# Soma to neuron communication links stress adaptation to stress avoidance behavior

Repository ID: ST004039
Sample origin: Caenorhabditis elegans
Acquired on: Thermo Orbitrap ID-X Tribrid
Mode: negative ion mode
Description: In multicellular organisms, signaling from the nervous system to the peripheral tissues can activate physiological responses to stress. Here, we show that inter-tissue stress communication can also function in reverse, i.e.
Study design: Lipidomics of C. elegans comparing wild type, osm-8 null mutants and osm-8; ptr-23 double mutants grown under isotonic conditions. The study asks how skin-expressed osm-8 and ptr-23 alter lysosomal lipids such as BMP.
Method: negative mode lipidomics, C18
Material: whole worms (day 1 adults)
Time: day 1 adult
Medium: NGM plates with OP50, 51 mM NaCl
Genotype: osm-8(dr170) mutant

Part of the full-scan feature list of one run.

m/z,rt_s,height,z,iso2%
475.2181,694,1.0e5,-,-
819.5500,694,9.4e4,1,-
573.2912,694,5.8e4,-,-
353.3057,694,5.1e4,-,-
289.9982,694,4.3e4,-,-
433.1712,694,4.1e4,-,-
379.2333,694,3.6e4,-,-
802.5592,696,7.0e4,-,-
309.1342,696,4.7e4,-,-
507.2809,696,4.3e4,-,-
411.2384,696,4.2e4,-,-
655.5514,697,8.8e4,-,-
490.2736,697,4.0e4,-,-
980.5803,699,7.6e4,-,-
820.5102,699,6.6e4,-,-
774.5643,699,4.9e4,-,-
830.5904,699,4.5e4,-,-
773.5329,700,2.2e5,1,18
555.3837,700,1.8e5,1,-
547.2390,700,3.6e4,-,-
748.5277,702,4.6e4,-,-
317.9766,702,4.2e4,-,-
453.2340,702,3.9e4,-,-
688.4913,703,2.4e5,1,-
835.5118,703,1.3e5,1,-
936.5933,703,1.2e5,-,-
660.5418,703,7.8e4,-,-
742.5387,703,4.2e4,-,-
858.5257,705,8.8e4,-,-
344.1792,705,3.9e4,-,-
561.2548,705,3.8e4,-,-
713.5118,706,1.1e5,-,-
875.5639,706,9.5e4,-,-
814.5938,706,9.2e4,-,-
401.2540,706,9.0e4,-,-
332.1430,706,7.4e4,-,-
589.2863,706,5.4e4,-,-
543.2806,706,4.5e4,-,-
520.2841,706,4.5e4,-,-
439.3789,706,3.6e4,-,-
